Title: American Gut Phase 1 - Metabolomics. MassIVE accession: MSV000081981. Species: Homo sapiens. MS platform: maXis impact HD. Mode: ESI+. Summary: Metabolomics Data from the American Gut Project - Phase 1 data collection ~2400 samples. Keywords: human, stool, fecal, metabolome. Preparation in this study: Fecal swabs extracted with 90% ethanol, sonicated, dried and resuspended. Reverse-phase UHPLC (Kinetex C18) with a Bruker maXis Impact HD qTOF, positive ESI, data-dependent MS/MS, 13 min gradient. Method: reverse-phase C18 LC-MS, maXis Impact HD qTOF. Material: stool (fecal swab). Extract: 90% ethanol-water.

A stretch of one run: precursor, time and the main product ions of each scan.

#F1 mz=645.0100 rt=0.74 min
(90.050 51%)
(215.059 47%)
(276.959 47%)
(293.954 45%)
(341.238 43%)
(352.949 63%)
(355.797 41%)
(479.232 65%)
(495.331 53%)
(571.877 59%)
(576.272 55%)
(591.404 45%)
(614.066 41%)
(645.016 100%)

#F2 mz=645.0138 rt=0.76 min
(182.131 30%)
(216.857 19%)
(277.133 18%)
(299.803 15%)
(339.216 20%)
(402.780 18%)
(438.130 33%)
(452.983 16%)
(495.879 19%)
(574.878 23%)
(581.989 15%)
(585.804 19%)
(638.967 17%)
(645.020 100%)

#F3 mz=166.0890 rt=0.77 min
(84.956 10%)
(85.942 5%)
(107.046 5%)
(119.949 5%)
(120.039 5%)
(120.080 100%)
(121.084 4%)
(131.047 13%)
(143.996 9%)
(149.060 10%)
(166.088 40%)

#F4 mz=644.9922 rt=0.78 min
(217.926 97%)
(314.060 53%)
(405.747 53%)
(416.475 80%)
(583.852 77%)
(610.741 67%)
(613.135 100%)
(641.437 77%)
(641.506 100%)

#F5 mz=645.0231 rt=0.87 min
(394.007 34%)
(398.972 34%)
(449.343 37%)
(461.248 34%)
(479.266 52%)
(506.862 38%)
(536.800 48%)
(565.867 71%)
(581.052 29%)
(584.818 40%)
(621.686 31%)
(624.795 34%)
(642.989 40%)
(645.016 100%)

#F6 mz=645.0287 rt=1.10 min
(325.059 70%)
(344.794 70%)
(391.456 94%)
(400.924 55%)
(416.012 48%)
(487.085 55%)
(512.826 67%)
(515.684 48%)
(542.273 91%)
(568.120 100%)
(603.008 61%)
(620.709 48%)
(641.498 73%)

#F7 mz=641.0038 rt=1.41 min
(339.949 45%)
(351.963 40%)
(369.004 74%)
(402.899 55%)
(462.137 40%)
(468.256 55%)
(473.120 53%)
(478.493 79%)
(517.421 70%)
(529.307 72%)
(563.171 66%)
(592.946 60%)
(620.810 49%)
(641.000 100%)

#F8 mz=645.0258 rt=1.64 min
(203.988 52%)
(217.100 44%)
(286.855 50%)
(357.122 56%)
(425.755 54%)
(450.827 66%)
(456.940 38%)
(464.345 50%)
(512.102 58%)
(516.202 50%)
(547.417 74%)
(548.395 44%)
(614.418 68%)
(626.124 100%)

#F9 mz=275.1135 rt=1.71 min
(153.905 61%)
(199.164 100%)
(223.818 67%)
(228.965 88%)
(231.031 58%)
(231.074 55%)
(245.880 73%)
(250.934 73%)
(251.088 67%)
(252.895 67%)

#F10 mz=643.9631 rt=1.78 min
(119.996 49%)
(191.965 62%)
(228.099 51%)
(286.938 64%)
(390.899 47%)
(392.399 49%)
(450.939 62%)
(478.980 49%)
(487.114 53%)
(517.997 51%)
(543.071 49%)
(548.086 89%)
(552.280 53%)
(602.021 100%)

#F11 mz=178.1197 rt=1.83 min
(91.052 12%)
(119.047 15%)
(135.923 3%)
(135.946 3%)
(136.931 3%)
(154.942 6%)
(155.974 4%)
(161.046 3%)
(178.122 100%)

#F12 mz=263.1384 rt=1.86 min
(136.926 18%)
(170.994 11%)
(177.175 8%)
(183.981 12%)
(206.985 10%)
(222.037 11%)
(241.052 10%)
(249.891 11%)
(253.064 14%)
(258.213 9%)
(261.130 100%)
(263.138 72%)

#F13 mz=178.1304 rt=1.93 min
(118.923 30%)
(119.048 100%)
(120.052 27%)
(125.962 15%)
(130.962 30%)
(134.956 23%)
(153.956 36%)

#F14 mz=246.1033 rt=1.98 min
(109.099 35%)
(246.101 100%)

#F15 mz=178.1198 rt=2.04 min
(91.053 9%)
(113.965 8%)
(114.970 10%)
(119.051 10%)
(124.970 7%)
(158.046 11%)
(159.968 12%)
(178.122 100%)

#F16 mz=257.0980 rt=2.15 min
(159.140 9%)
(166.926 4%)
(190.008 5%)
(196.093 9%)
(209.991 5%)
(216.970 5%)
(222.025 7%)
(240.839 5%)
(257.098 100%)

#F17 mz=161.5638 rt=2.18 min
(84.959 35%)
(87.046 29%)
(114.965 29%)
(124.992 41%)
(125.059 34%)
(138.963 24%)
(139.051 92%)
(143.048 42%)
(144.076 37%)
(145.019 30%)
(148.053 100%)
(157.835 47%)

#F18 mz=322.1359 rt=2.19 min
(84.955 8%)
(137.097 8%)
(167.049 7%)
(184.116 5%)
(189.040 5%)
(233.066 7%)
(262.133 22%)
(263.129 5%)
(269.130 5%)
(272.902 7%)
(282.081 9%)
(316.057 7%)
(317.004 5%)
(320.140 100%)

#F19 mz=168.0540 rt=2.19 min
(84.959 59%)
(109.100 8%)
(114.971 11%)
(117.040 9%)
(125.986 12%)
(126.964 8%)
(133.013 10%)
(139.050 24%)
(143.999 8%)
(148.052 8%)
(155.046 7%)
(168.054 100%)

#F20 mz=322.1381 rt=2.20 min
(133.086 4%)
(177.019 4%)
(178.914 5%)
(226.858 5%)
(261.962 3%)
(262.132 10%)
(277.203 5%)
(289.923 4%)
(298.053 4%)
(303.131 4%)
(312.058 6%)
(319.141 8%)
(320.137 100%)
(322.136 11%)

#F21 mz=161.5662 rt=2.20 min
(97.103 36%)
(116.969 21%)
(126.044 100%)
(139.051 94%)
(139.981 23%)

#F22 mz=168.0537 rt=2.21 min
(84.963 5%)
(102.967 6%)
(125.991 10%)
(126.041 8%)
(137.997 5%)
(139.052 25%)
(139.967 7%)
(144.003 8%)
(146.040 6%)
(158.983 6%)
(163.025 5%)
(168.055 100%)

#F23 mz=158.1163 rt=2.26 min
(90.975 5%)
(92.940 4%)
(106.991 25%)
(114.970 5%)
(116.974 9%)
(117.959 9%)
(125.003 10%)
(128.030 7%)
(128.950 5%)
(133.967 5%)
(158.117 100%)

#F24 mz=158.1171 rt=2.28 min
(81.069 5%)
(95.971 4%)
(97.063 4%)
(97.106 5%)
(97.967 7%)
(106.989 6%)
(116.976 5%)
(124.969 5%)
(125.000 11%)
(128.950 5%)
(144.960 3%)
(146.956 4%)
(151.981 9%)
(158.115 100%)

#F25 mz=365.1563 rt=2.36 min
(305.157 11%)
(363.162 100%)
(365.158 29%)

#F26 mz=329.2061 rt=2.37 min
(89.058 100%)
(91.062 3%)
(133.085 87%)
(134.089 10%)
(177.113 40%)
(178.113 5%)
(221.137 6%)
(222.140 4%)
(239.152 8%)
(283.172 6%)
(284.157 4%)
(302.956 3%)
(309.185 3%)
(327.202 76%)

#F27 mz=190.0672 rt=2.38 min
(116.022 10%)
(126.948 8%)
(131.962 5%)
(139.049 28%)
(145.080 6%)
(147.039 8%)
(149.028 9%)
(161.059 21%)
(161.971 10%)
(163.023 8%)
(177.057 8%)
(183.963 9%)
(188.139 7%)
(190.067 100%)

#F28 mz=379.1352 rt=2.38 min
(84.076 7%)
(114.055 8%)
(127.017 7%)
(128.999 7%)
(131.002 9%)
(227.198 8%)
(251.072 7%)
(262.136 9%)
(277.098 13%)
(284.817 9%)
(319.132 17%)
(324.801 11%)
(377.143 100%)
(379.130 56%)

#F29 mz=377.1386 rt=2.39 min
(131.000 3%)
(167.015 3%)
(212.868 3%)
(233.104 3%)
(261.136 7%)
(310.784 3%)
(319.133 7%)
(320.134 4%)
(330.117 3%)
(333.775 3%)
(355.213 4%)
(359.146 4%)
(359.275 3%)
(377.141 100%)

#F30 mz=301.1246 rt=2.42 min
(81.068 5%)
(129.050 7%)
(158.024 8%)
(159.114 7%)
(202.872 6%)
(220.892 10%)
(250.041 9%)
(252.941 5%)
(257.969 7%)
(275.052 10%)
(288.810 9%)
(294.906 5%)
(295.832 8%)
(301.123 100%)

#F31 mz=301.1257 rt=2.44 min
(168.139 4%)
(192.985 5%)
(217.957 4%)
(233.054 4%)
(241.225 6%)
(244.127 5%)
(249.976 4%)
(263.227 4%)
(276.933 4%)
(278.936 4%)
(284.168 4%)
(291.110 5%)
(294.993 4%)
(301.122 100%)

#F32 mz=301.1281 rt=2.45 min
(89.058 11%)
(123.079 12%)
(176.891 7%)
(184.989 6%)
(243.070 7%)
(246.232 10%)
(265.000 6%)
(274.899 11%)
(283.172 9%)
(283.277 8%)
(286.161 7%)
(295.870 7%)
(299.192 10%)
(301.125 100%)

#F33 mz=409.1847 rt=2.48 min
(136.007 2%)
(231.076 3%)
(281.003 2%)
(299.889 2%)
(349.192 2%)
(353.847 2%)
(388.030 2%)
(407.189 100%)
(409.186 43%)

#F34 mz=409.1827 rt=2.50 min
(117.069 2%)
(165.997 2%)
(213.956 2%)
(275.106 3%)
(314.164 2%)
(349.180 4%)
(367.926 2%)
(372.277 2%)
(407.188 100%)
(407.347 2%)
(409.182 79%)

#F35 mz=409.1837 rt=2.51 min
(349.184 11%)
(350.186 3%)
(407.189 100%)
(409.184 10%)

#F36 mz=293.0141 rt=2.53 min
(99.042 8%)
(105.067 6%)
(107.084 7%)
(155.977 8%)
(165.095 10%)
(186.012 6%)
(222.976 8%)
(235.981 6%)
(237.080 8%)
(250.939 6%)
(269.009 11%)
(271.919 6%)
(273.125 8%)
(293.010 100%)

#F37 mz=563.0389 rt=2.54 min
(140.957 3%)
(169.018 4%)
(271.030 6%)
(275.046 4%)
(293.012 100%)
(294.011 13%)
(295.012 5%)
(309.976 3%)
(346.002 6%)
(351.109 4%)
(435.531 5%)
(475.404 4%)
(481.260 16%)
(561.216 4%)

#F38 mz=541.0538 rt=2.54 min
(133.084 7%)
(156.013 57%)
(167.137 7%)
(265.181 6%)
(269.012 6%)
(271.030 100%)
(272.036 25%)
(273.028 14%)
(293.015 6%)
(352.035 6%)
(371.227 7%)
(384.954 6%)
(403.045 7%)
(505.329 7%)

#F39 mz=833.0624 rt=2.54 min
(162.089 11%)
(289.003 9%)
(293.014 100%)
(448.878 8%)
(455.028 11%)
(481.113 9%)
(493.923 10%)
(499.516 9%)
(506.600 9%)
(562.854 10%)
(730.162 10%)
(800.818 8%)
(802.263 8%)
(809.511 8%)

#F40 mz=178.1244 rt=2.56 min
(114.968 10%)
(119.047 22%)
(130.082 13%)
(132.003 5%)
(136.930 9%)
(150.009 9%)
(154.943 9%)
(176.014 11%)
(178.121 100%)

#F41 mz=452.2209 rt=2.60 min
(83.027 13%)
(144.105 12%)
(221.038 10%)
(223.064 18%)
(236.884 10%)
(277.095 10%)
(285.098 11%)
(305.162 11%)
(307.891 10%)
(318.839 13%)
(329.055 11%)
(406.400 13%)
(408.369 12%)
(452.216 100%)

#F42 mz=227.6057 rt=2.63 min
(100.029 13%)
(139.053 13%)
(142.971 27%)
(161.064 35%)
(163.025 64%)
(177.047 14%)
(183.078 52%)
(189.043 29%)
(190.156 26%)
(191.938 11%)
(196.088 12%)
(203.054 12%)
(205.091 100%)
(207.051 43%)

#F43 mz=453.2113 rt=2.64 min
(393.209 11%)
(451.215 100%)
(453.212 9%)

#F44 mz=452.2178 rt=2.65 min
(203.072 3%)
(243.109 3%)
(249.050 3%)
(250.874 3%)
(337.048 3%)
(338.992 4%)
(355.102 3%)
(393.209 65%)
(394.218 16%)
(395.222 6%)
(426.660 3%)
(429.124 3%)
(438.066 4%)
(452.216 100%)

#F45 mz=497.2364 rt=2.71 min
(149.133 3%)
(162.137 2%)
(171.056 2%)
(181.055 3%)
(186.998 2%)
(191.119 2%)
(319.131 2%)
(401.044 3%)
(451.148 2%)
(464.966 3%)
(494.891 4%)
(495.157 4%)
(495.241 100%)
(497.236 86%)

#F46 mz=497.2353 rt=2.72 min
(305.159 3%)
(359.244 2%)
(369.667 3%)
(385.085 2%)
(388.405 3%)
(420.756 2%)
(447.257 2%)
(495.241 100%)
(495.330 5%)
(497.234 85%)

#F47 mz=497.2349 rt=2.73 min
(437.235 7%)
(438.241 2%)
(495.241 100%)
(497.237 29%)

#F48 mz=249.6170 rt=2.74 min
(124.990 13%)
(139.051 25%)
(152.057 14%)
(161.062 22%)
(163.025 29%)
(174.073 13%)
(183.081 39%)
(189.043 34%)
(192.072 17%)
(196.084 32%)
(205.089 54%)
(207.056 95%)
(208.937 15%)
(227.102 100%)

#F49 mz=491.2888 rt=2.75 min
(89.058 61%)
(103.038 64%)
(133.085 23%)
(147.065 15%)
(163.101 10%)
(175.092 11%)
(191.090 14%)
(295.173 10%)
(339.422 10%)
(437.237 57%)
(455.256 10%)
(473.258 100%)
(474.267 54%)
(491.282 21%)

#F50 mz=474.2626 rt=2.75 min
(87.044 11%)
(89.057 43%)
(103.038 19%)
(104.040 4%)
(131.067 8%)
(133.084 29%)
(134.090 6%)
(177.112 26%)
(221.133 8%)
(235.115 9%)
(309.189 4%)
(371.224 5%)
(459.281 100%)
(460.282 17%)

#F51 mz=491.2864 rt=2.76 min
(87.041 8%)
(89.058 16%)
(103.037 54%)
(133.087 23%)
(147.064 9%)
(163.092 10%)
(177.114 14%)
(191.091 17%)
(221.138 9%)
(427.264 13%)
(437.235 10%)
(473.260 100%)
(474.263 26%)
(475.264 15%)

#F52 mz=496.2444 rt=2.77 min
(155.013 6%)
(189.944 3%)
(250.850 4%)
(264.947 4%)
(277.016 3%)
(316.053 5%)
(359.015 4%)
(383.092 4%)
(387.927 5%)
(437.236 48%)
(437.408 5%)
(439.247 5%)
(479.163 5%)
(496.243 100%)

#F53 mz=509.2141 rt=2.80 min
(189.166 9%)
(207.122 7%)
(244.946 7%)
(254.914 7%)
(295.203 9%)
(342.130 8%)
(359.250 10%)
(362.078 7%)
(383.214 8%)
(397.078 7%)
(436.232 7%)
(451.215 13%)
(506.324 7%)
(509.219 100%)

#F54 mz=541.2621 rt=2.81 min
(115.955 2%)
(136.118 3%)
(155.083 3%)
(184.956 2%)
(193.942 2%)
(231.081 3%)
(270.062 2%)
(315.032 3%)
(343.276 4%)
(463.254 3%)
(472.037 2%)
(495.240 5%)
(539.265 76%)
(541.261 100%)

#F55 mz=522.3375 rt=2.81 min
(87.043 7%)
(89.058 43%)
(133.085 56%)
(134.087 4%)
(177.111 28%)
(221.135 5%)
(265.165 4%)
(309.191 4%)
(459.277 3%)
(503.306 100%)
(504.309 24%)
(505.311 6%)
(520.332 99%)
(522.343 5%)

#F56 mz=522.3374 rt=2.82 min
(87.044 4%)
(89.059 48%)
(131.068 2%)
(133.084 44%)
(177.111 26%)
(221.139 7%)
(265.164 3%)
(327.200 3%)
(459.278 4%)
(503.306 100%)
(504.310 20%)
(505.312 4%)
(520.333 90%)
(522.340 7%)

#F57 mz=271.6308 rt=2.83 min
(89.063 16%)
(145.019 40%)
(161.063 20%)
(163.029 23%)
(174.074 15%)
(189.047 21%)
(196.087 34%)
(205.094 36%)
(207.052 71%)
(223.053 16%)
(233.068 75%)
(249.115 100%)
(251.080 36%)
(251.886 16%)

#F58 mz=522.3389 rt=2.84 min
(87.042 6%)
(89.059 50%)
(133.085 38%)
(134.086 4%)
(177.110 24%)
(221.138 6%)
(265.163 3%)
(309.194 3%)
(353.220 4%)
(397.241 5%)
(503.306 90%)
(504.308 21%)
(505.312 8%)
(520.333 100%)

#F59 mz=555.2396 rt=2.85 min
(86.095 13%)
(250.022 11%)
(281.029 9%)
(281.104 11%)
(308.875 13%)
(333.114 8%)
(350.168 8%)
(350.349 8%)
(495.248 16%)
(496.269 9%)
(498.989 12%)
(534.231 8%)
(553.246 100%)
(555.246 61%)

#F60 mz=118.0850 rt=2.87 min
(116.968 11%)
(117.065 11%)
(117.961 6%)
(118.085 100%)

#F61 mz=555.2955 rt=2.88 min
(193.046 8%)
(208.063 8%)
(213.812 9%)
(251.078 7%)
(337.055 7%)
(393.204 6%)
(428.272 6%)
(457.058 8%)
(481.918 7%)
(495.246 14%)
(504.090 9%)
(530.898 7%)
(553.247 100%)
(555.300 53%)

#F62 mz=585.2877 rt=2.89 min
(132.089 2%)
(242.994 2%)
(253.832 2%)
(281.033 3%)
(333.911 3%)
(369.901 2%)
(390.858 2%)
(505.607 2%)
(511.572 2%)
(511.919 2%)
(583.127 3%)
(583.200 3%)
(583.294 54%)
(585.287 100%)

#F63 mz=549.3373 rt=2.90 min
(87.042 9%)
(89.059 93%)
(131.068 5%)
(133.085 100%)
(134.087 6%)
(177.111 58%)
(221.137 19%)
(265.164 13%)
(283.174 6%)
(309.189 6%)
(459.275 6%)
(503.303 10%)
(547.332 93%)
(549.339 7%)

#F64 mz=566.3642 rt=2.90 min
(87.043 3%)
(89.059 30%)
(90.062 3%)
(133.085 34%)
(134.087 3%)
(177.111 17%)
(221.135 4%)
(265.162 3%)
(503.311 2%)
(547.333 69%)
(548.337 21%)
(549.340 3%)
(564.359 100%)
(566.367 4%)

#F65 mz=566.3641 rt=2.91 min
(89.058 34%)
(90.063 2%)
(133.085 29%)
(177.111 13%)
(221.136 5%)
(353.217 3%)
(503.307 2%)
(547.331 70%)
(548.336 21%)
(549.336 4%)
(564.359 100%)
(566.363 7%)

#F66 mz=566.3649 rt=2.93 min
(87.042 8%)
(89.059 40%)
(90.062 5%)
(133.084 35%)
(177.112 20%)
(178.117 4%)
(221.140 4%)
(503.301 5%)
(547.336 68%)
(548.335 14%)
(549.338 7%)
(564.300 7%)
(564.361 100%)
(566.361 6%)

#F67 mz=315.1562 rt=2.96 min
(89.056 11%)
(126.048 5%)
(133.062 6%)
(189.044 7%)
(207.051 19%)
(227.104 8%)
(233.069 10%)
(241.116 4%)
(248.974 6%)
(251.077 8%)
(271.130 8%)
(277.095 8%)
(293.143 11%)
(315.157 100%)

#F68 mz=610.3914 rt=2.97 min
(87.043 3%)
(89.059 27%)
(90.063 2%)
(131.068 2%)
(133.085 30%)
(134.092 3%)
(177.112 12%)
(221.137 4%)
(591.358 42%)
(592.363 13%)
(608.385 100%)
(610.388 9%)

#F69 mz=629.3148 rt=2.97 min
(124.071 4%)
(261.083 5%)
(369.098 4%)
(407.061 6%)
(411.110 4%)
(422.400 6%)
(499.078 4%)
(503.187 4%)
(509.435 4%)
(583.295 4%)
(625.242 5%)
(627.321 53%)
(627.591 4%)
(629.311 100%)

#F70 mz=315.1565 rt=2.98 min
(89.060 11%)
(133.083 4%)
(144.073 3%)
(161.062 3%)
(163.024 3%)
(177.115 2%)
(188.102 3%)
(189.040 3%)
(210.118 3%)
(240.106 2%)
(251.074 3%)
(277.097 4%)
(293.147 11%)
(315.156 100%)

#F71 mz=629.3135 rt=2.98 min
(133.094 2%)
(205.086 3%)
(305.156 2%)
(315.162 3%)
(435.275 3%)
(442.925 2%)
(478.976 3%)
(495.247 3%)
(561.754 2%)
(583.314 3%)
(604.089 4%)
(627.234 5%)
(627.321 80%)
(629.318 100%)

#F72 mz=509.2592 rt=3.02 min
(144.009 8%)
(156.878 8%)
(182.003 11%)
(217.100 10%)
(222.897 7%)
(257.105 6%)
(340.164 9%)
(352.171 6%)
(352.954 7%)
(387.968 8%)
(394.079 8%)
(395.168 8%)
(482.827 8%)
(509.255 100%)

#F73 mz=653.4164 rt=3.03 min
(87.042 21%)
(89.058 84%)
(90.061 6%)
(131.070 9%)
(133.086 100%)
(134.088 14%)
(135.099 7%)
(175.096 10%)
(177.111 48%)
(179.127 6%)
(221.137 8%)
(635.387 85%)
(636.388 36%)
(653.417 78%)

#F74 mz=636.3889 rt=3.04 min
(87.043 34%)
(89.058 100%)
(133.084 82%)
(134.089 18%)
(175.098 11%)
(177.111 61%)
(178.117 18%)
(219.121 10%)
(221.134 18%)
(265.163 11%)
(309.191 17%)
(397.244 10%)
(547.332 8%)
(636.381 41%)

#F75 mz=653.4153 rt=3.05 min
(87.045 8%)
(89.058 77%)
(91.076 4%)
(133.084 100%)
(134.089 8%)
(175.094 4%)
(177.111 44%)
(221.138 4%)
(353.209 4%)
(547.329 7%)
(635.387 82%)
(636.385 22%)
(637.400 6%)
(653.411 79%)

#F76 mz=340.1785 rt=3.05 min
(90.061 2%)
(137.056 1%)
(153.071 1%)
(188.096 2%)
(199.999 2%)
(210.035 2%)
(223.981 2%)
(233.132 2%)
(263.061 2%)
(316.158 2%)
(317.949 2%)
(337.674 5%)
(338.169 2%)
(340.178 100%)

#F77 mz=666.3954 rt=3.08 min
(89.059 18%)
(103.037 23%)
(133.085 18%)
(177.117 14%)
(313.726 9%)
(355.148 9%)
(424.141 10%)
(438.985 9%)
(554.683 9%)
(613.342 25%)
(622.019 10%)
(649.345 18%)
(650.351 11%)
(666.390 100%)

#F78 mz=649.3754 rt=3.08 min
(87.042 41%)
(89.059 100%)
(131.068 48%)
(133.084 100%)
(177.109 53%)
(309.201 34%)
(323.167 40%)
(356.394 28%)
(388.997 30%)
(393.968 28%)
(485.311 28%)
(603.166 28%)
(604.295 32%)
(635.393 49%)

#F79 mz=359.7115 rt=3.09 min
(89.058 100%)
(122.063 21%)
(133.087 73%)
(166.088 87%)
(188.110 36%)
(196.088 35%)
(218.093 22%)
(232.130 31%)
(233.068 46%)
(251.082 26%)
(254.137 24%)
(297.126 25%)
(315.163 25%)
(351.199 20%)

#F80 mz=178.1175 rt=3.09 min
(95.081 6%)
(118.919 12%)
(119.049 35%)
(120.050 8%)
(131.065 6%)
(148.972 9%)
(153.941 18%)
(154.938 11%)
(165.007 9%)
(176.063 14%)
(178.120 100%)

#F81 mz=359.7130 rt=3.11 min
(89.058 100%)
(102.067 15%)
(133.085 51%)
(144.076 14%)
(166.095 23%)
(174.972 18%)
(177.111 54%)
(188.101 29%)
(233.076 20%)
(303.112 17%)
(315.156 21%)
(337.166 48%)
(343.062 14%)
(351.198 39%)

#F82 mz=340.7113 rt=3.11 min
(80.053 30%)
(87.043 22%)
(89.058 100%)
(102.066 40%)
(124.078 10%)
(133.085 72%)
(146.094 27%)
(155.101 38%)
(168.109 24%)
(173.105 9%)
(177.110 49%)
(220.120 8%)
(221.142 15%)
(339.175 10%)

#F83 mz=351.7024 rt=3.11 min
(89.059 85%)
(90.059 26%)
(107.067 17%)
(122.061 33%)
(133.084 74%)
(144.077 100%)
(166.088 74%)
(177.113 68%)
(188.109 23%)
(210.119 30%)
(271.141 15%)
(299.961 26%)
(303.182 15%)
(350.165 32%)

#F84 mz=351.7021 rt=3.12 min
(89.058 100%)
(133.086 60%)
(144.076 28%)
(166.090 46%)
(173.075 11%)
(175.093 14%)
(177.108 13%)
(188.100 26%)
(201.048 13%)
(210.111 15%)
(222.142 11%)
(233.137 11%)
(290.079 12%)
(305.010 15%)

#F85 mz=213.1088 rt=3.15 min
(84.961 11%)
(97.102 9%)
(119.087 7%)
(129.048 6%)
(131.933 6%)
(133.081 8%)
(180.907 5%)
(190.001 8%)
(207.031 7%)
(211.018 13%)
(213.107 100%)

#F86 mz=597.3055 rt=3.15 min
(137.135 4%)
(213.126 4%)
(216.896 6%)
(243.099 5%)
(379.081 7%)
(417.958 6%)
(421.784 5%)
(425.434 4%)
(441.468 5%)
(449.012 6%)
(551.319 5%)
(595.293 5%)
(595.351 9%)
(597.307 100%)

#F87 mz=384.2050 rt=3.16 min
(89.058 5%)
(144.080 3%)
(166.089 7%)
(177.109 7%)
(188.101 7%)
(261.134 3%)
(271.028 4%)
(295.156 4%)
(297.011 3%)
(304.115 3%)
(373.211 5%)
(381.695 13%)
(382.200 5%)
(384.204 100%)

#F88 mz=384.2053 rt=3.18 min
(89.059 5%)
(129.069 4%)
(133.087 9%)
(166.104 5%)
(177.083 3%)
(177.106 5%)
(193.037 3%)
(209.869 4%)
(221.138 4%)
(232.132 4%)
(313.845 6%)
(369.198 4%)
(373.714 7%)
(384.204 100%)

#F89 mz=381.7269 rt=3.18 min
(89.059 100%)
(133.084 48%)
(155.096 17%)
(163.024 17%)
(177.109 42%)
(188.101 53%)
(207.925 17%)
(232.129 39%)
(253.920 19%)
(276.155 19%)
(290.133 18%)
(341.137 17%)
(362.222 36%)
(373.211 48%)

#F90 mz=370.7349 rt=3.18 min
(89.057 73%)
(103.036 25%)
(131.071 21%)
(133.084 100%)
(138.992 13%)
(146.098 18%)
(166.088 33%)
(177.106 20%)
(185.943 14%)
(199.126 18%)
(221.133 29%)
(290.345 16%)
(326.997 18%)
(357.262 13%)

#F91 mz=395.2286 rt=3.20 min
(89.059 100%)
(90.062 14%)
(102.064 23%)
(133.083 42%)
(144.079 30%)
(163.022 12%)
(166.090 21%)
(173.080 12%)
(177.039 13%)
(188.110 23%)
(303.158 12%)
(317.040 16%)
(387.850 13%)
(393.205 13%)
